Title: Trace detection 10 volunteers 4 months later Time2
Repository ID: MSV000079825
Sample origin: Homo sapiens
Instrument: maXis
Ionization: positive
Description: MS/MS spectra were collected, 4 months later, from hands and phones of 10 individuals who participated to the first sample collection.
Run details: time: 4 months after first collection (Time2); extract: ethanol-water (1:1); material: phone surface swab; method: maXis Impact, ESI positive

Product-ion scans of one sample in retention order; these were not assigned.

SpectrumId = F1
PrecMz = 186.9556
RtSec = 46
(105.9387 37)
(112.0804 33)
(118.9415 35)
(119.9816 32)
(120.9796 46)
(127.0743 30)
(128.9771 30)
(129.9712 100)
(130.9715 39)
(140.9861 30)
(142.9615 28)
(144.9673 40)
(145.9556 66)
(146.0633 37)
(153.9639 44)
(162.9722 32)
(163.9365 29)
(163.9658 40)
(166.1198 34)
(167.9822 41)
(173.0706 30)
(173.9803 34)
$$$$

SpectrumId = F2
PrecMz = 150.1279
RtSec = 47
(87.9704 7)
(90.9764 8)
(110.0022 13)
(110.0168 6)
(110.1253 4)
(117.9711 6)
(119.0153 10)
(122.0194 9)
(130.0121 7)
(130.9624 4)
(132.0040 12)
(132.8985 9)
(140.9483 5)
(150.1274 100)
$$$$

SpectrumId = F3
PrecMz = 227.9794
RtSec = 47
(96.9585 32)
(105.9387 38)
(109.1043 45)
(121.0606 36)
(137.9636 39)
(141.9647 46)
(145.9298 37)
(145.9610 34)
(151.1029 39)
(158.0480 39)
(159.9653 35)
(163.9288 36)
(163.9675 41)
(170.0832 42)
(172.9502 44)
(174.0670 53)
(181.9538 44)
(183.1089 37)
(186.2082 35)
(186.9524 100)
(188.0649 44)
(204.9646 47)
$$$$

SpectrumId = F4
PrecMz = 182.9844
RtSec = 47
(96.9722 20)
(97.9673 58)
(98.9558 22)
(108.9651 22)
(113.9646 18)
(118.9459 20)
(119.0501 19)
(139.0762 24)
(140.9909 21)
(141.9608 100)
(143.9594 22)
(146.9340 20)
(149.0573 23)
(155.0623 27)
(158.9676 18)
(159.9689 26)
(160.9863 16)
(161.9651 18)
(162.0005 31)
(164.9459 22)
(165.0919 22)
(177.9880 16)
$$$$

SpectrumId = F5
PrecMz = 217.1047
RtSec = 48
(114.9686 11)
(123.0395 15)
(135.0849 19)
(135.9258 21)
(144.0081 21)
(146.0982 17)
(146.9945 13)
(164.1033 21)
(173.0132 18)
(174.9952 16)
(175.9496 13)
(177.0919 14)
(177.9404 17)
(183.1064 13)
(191.0517 12)
(195.0196 24)
(199.1433 12)
(205.1447 18)
(217.1052 100)
$$$$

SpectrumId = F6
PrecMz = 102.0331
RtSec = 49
(79.0170 69)
(82.0227 11)
(84.9592 18)
(87.9817 12)
(88.0226 100)
(88.1152 5)
(91.0274 27)
(96.1158 11)
(97.0282 24)
(99.0045 14)
(100.0325 14)
$$$$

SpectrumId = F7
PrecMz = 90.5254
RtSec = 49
(78.9961 25)
(79.0195 39)
(82.5355 24)
(88.0226 100)
(88.5219 28)
(90.5268 66)
$$$$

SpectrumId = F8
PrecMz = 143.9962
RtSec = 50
(84.9578 100)
(85.9623 22)
(86.0638 22)
(99.0549 18)
(99.9641 16)
(104.0098 19)
(107.0911 19)
(115.9619 20)
(122.0208 29)
(125.0988 32)
(125.9847 95)
(127.0362 16)
(127.9733 20)
(128.0814 31)
(136.0349 27)
(143.9961 15)
$$$$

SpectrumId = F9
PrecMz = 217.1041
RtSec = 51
(93.0690 19)
(97.9880 26)
(115.9843 38)
(137.9845 16)
(141.0049 24)
(143.9864 25)
(157.0868 35)
(170.1194 26)
(171.1280 23)
(174.9581 8)
(182.0922 23)
(182.1405 21)
(189.9965 18)
(192.9569 25)
(193.0841 26)
(193.8952 14)
(200.1300 21)
(208.0162 18)
(217.1041 100)
$$$$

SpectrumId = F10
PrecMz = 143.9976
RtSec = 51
(84.9594 100)
(97.9998 43)
(98.9854 45)
(102.9711 56)
(104.0097 43)
(107.0827 60)
(115.0367 60)
(117.9624 31)
(120.0248 52)
(121.9753 42)
(123.9904 56)
(125.0540 32)
(125.0987 31)
(125.9846 80)
$$$$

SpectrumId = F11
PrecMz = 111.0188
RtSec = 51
(79.0163 64)
(81.9398 43)
(87.0042 60)
(88.0229 100)
(88.9981 23)
(90.9956 69)
(91.9321 32)
(97.0329 47)
(100.0158 67)
(100.0328 59)
$$$$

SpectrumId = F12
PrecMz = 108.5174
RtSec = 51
(88.0207 47)
(95.0067 100)
(97.0250 95)
$$$$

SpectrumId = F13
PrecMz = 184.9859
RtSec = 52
(84.9603 34)
(98.9617 30)
(98.9755 38)
(104.9576 46)
(114.9534 32)
(116.9680 70)
(117.9807 38)
(127.9799 38)
(128.1060 42)
(132.0188 43)
(137.1161 43)
(143.0517 30)
(143.9594 100)
(143.9979 34)
(144.9599 33)
(145.0366 42)
(148.9503 40)
(156.9912 42)
(158.9799 49)
(161.9700 33)
(162.0102 44)
(164.0127 34)
$$$$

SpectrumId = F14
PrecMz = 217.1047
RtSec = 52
(84.9594 4)
(125.0942 14)
(125.9861 12)
(128.9860 13)
(130.9622 7)
(135.0777 7)
(144.0012 13)
(150.0209 8)
(157.0760 11)
(158.0053 8)
(173.0416 10)
(174.2270 6)
(175.0028 5)
(176.9724 8)
(181.0972 9)
(187.0154 10)
(193.0011 9)
(193.0205 8)
(194.9025 4)
(204.0568 10)
(217.1062 100)
$$$$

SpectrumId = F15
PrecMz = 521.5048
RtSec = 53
(229.9591 30)
(247.9405 43)
(269.0316 25)
(321.9323 44)
(405.1350 48)
(414.1941 23)
(417.0748 31)
(433.9591 31)
(460.4794 49)
(471.0494 32)
(474.0042 39)
(483.2563 23)
(489.6561 37)
(491.2516 37)
(495.3713 35)
(498.4926 40)
(498.9976 58)
(499.3124 15)
(500.7232 44)
(501.0216 48)
(507.5038 100)
(507.5375 38)
$$$$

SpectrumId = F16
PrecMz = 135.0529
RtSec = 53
(93.0057 84)
(97.9860 100)
(117.9580 87)
(131.9768 70)
(132.0325 33)
$$$$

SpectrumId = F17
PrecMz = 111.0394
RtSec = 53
(79.0194 51)
(82.0209 55)
(86.9986 15)
(88.0216 45)
(88.0450 13)
(88.9999 42)
(90.9500 38)
(91.9511 10)
(97.0290 100)
(99.0151 28)
(99.9401 20)
(100.0098 39)
(100.0356 44)
(108.0156 15)
(109.1167 13)
(111.0398 52)
$$$$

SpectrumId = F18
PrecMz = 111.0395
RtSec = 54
(78.9960 31)
(79.0164 33)
(83.0479 33)
(87.0005 31)
(88.0215 55)
(89.0019 33)
(97.0094 36)
(97.0284 100)
(99.0112 38)
(99.9183 11)
(100.0107 33)
(101.0094 35)
(106.0165 41)
(108.0156 12)
$$$$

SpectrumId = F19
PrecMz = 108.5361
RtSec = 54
(77.9980 100)
(84.9613 77)
(89.9356 63)
(97.9940 100)
(99.9820 83)
(100.0835 9)
$$$$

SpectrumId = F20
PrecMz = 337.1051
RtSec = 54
(125.1366 38)
(174.0590 27)
(210.1140 38)
(211.8659 21)
(212.1411 16)
(221.0121 30)
(238.0816 38)
(241.0418 24)
(251.1221 25)
(263.0751 31)
(265.0868 27)
(270.0153 23)
(277.1451 42)
(278.2130 32)
(279.1299 21)
(280.9450 23)
(308.1008 35)
(313.0672 36)
(314.2056 18)
(317.1653 25)
(335.2254 32)
(337.1040 100)
$$$$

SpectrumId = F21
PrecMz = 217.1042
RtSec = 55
(84.9595 14)
(88.9512 13)
(133.9610 18)
(151.0441 18)
(156.1521 8)
(157.1260 18)
(172.9501 11)
(174.9608 12)
(182.1191 22)
(183.1142 8)
(186.0533 18)
(187.9857 11)
(191.1285 13)
(193.0029 22)
(194.1614 5)
(194.7915 6)
(217.1031 100)
$$$$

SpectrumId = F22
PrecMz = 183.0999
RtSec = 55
(97.0682 19)
(97.9693 54)
(98.9676 17)
(99.9700 24)
(105.0434 17)
(125.9853 21)
(130.0302 16)
(131.9709 17)
(140.0400 17)
(141.9567 57)
(142.9637 17)
(143.9969 25)
(159.9649 40)
(162.0092 20)
(163.0712 23)
(165.0034 17)
(165.0890 42)
(172.0405 28)
(173.1124 22)
(179.9555 17)
(179.9795 17)
(183.0977 100)
$$$$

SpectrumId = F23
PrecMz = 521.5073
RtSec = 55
(97.9900 31)
(197.1289 41)
(199.0644 36)
(219.0549 40)
(238.9607 37)
(242.9675 30)
(299.9359 36)
(322.2860 31)
(363.1073 42)
(368.4474 33)
(370.0842 32)
(395.4715 36)
(424.9849 31)
(454.9276 33)
(457.5036 36)
(465.1593 31)
(498.4900 100)
(498.9846 39)
(507.5089 77)
(507.9931 32)
(508.5067 36)
(511.0130 36)
$$$$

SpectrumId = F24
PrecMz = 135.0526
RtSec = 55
(115.9629 79)
(117.9581 98)
(123.0217 77)
(125.0208 100)
(135.0497 95)
$$$$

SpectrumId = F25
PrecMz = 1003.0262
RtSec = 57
(384.1864 54)
(477.9989 34)
(539.8930 34)
(580.0613 69)
(650.2906 47)
(655.9412 47)
(713.9088 45)
(783.7346 36)
(789.9830 35)
(791.0167 38)
(800.3918 36)
(829.8516 62)
(902.0220 43)
(921.4194 42)
(921.8907 57)
(922.0116 44)
(928.9620 41)
(944.0117 100)
(944.9871 70)
(957.5175 34)
(990.2656 40)
(1000.3616 35)
$$$$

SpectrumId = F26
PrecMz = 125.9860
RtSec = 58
(84.9568 100)
(93.0134 56)
(96.0473 38)
(100.0735 37)
(104.0198 43)
(109.0273 40)
$$$$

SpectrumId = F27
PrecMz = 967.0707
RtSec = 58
(238.9606 14)
(260.0591 16)
(288.9165 15)
(321.9275 17)
(339.9350 16)
(433.1346 15)
(464.1682 19)
(472.8611 13)
(512.9772 18)
(565.9544 30)
(658.7936 13)
(678.9563 13)
(769.9948 14)
(789.9928 15)
(790.9944 13)
(827.9380 12)
(910.9741 13)
(921.4980 12)
(921.8002 23)
(922.0122 100)
(922.3078 12)
(923.0121 17)
$$$$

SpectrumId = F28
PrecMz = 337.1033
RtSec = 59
(123.1099 32)
(158.0779 16)
(228.0617 28)
(246.9106 28)
(263.0912 31)
(273.9307 23)
(279.2794 24)
(289.1533 36)
(295.1914 25)
(297.0442 30)
(316.2054 28)
(317.1155 21)
(318.8581 21)
(321.2114 21)
(321.3184 33)
(330.9358 27)
(335.2326 30)
(337.1071 100)
$$$$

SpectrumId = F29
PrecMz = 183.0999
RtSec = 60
(84.9589 34)
(93.0671 32)
(95.0455 31)
(97.9644 59)
(99.9899 34)
(102.9710 30)
(117.9840 30)
(129.0357 38)
(141.8664 36)
(141.9581 85)
(143.9595 51)
(143.9840 35)
(159.9693 59)
(161.0140 30)
(161.9641 31)
(162.1144 39)
(165.0952 33)
(167.1164 32)
(168.9688 45)
(171.0655 28)
(175.0792 30)
(183.0980 100)
$$$$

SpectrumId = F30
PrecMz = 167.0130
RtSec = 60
(84.9590 36)
(102.9327 30)
(102.9690 26)
(105.0331 20)
(107.9308 23)
(109.1001 28)
(111.1216 28)
(113.0601 24)
(124.0502 22)
(125.9859 100)
(126.9979 28)
(137.9798 46)
(143.0613 21)
(143.9946 39)
(148.1098 40)
(148.9357 32)
(148.9794 28)
(149.9478 17)
(150.0161 30)
(155.1068 30)
(162.0130 31)
(167.0106 37)
$$$$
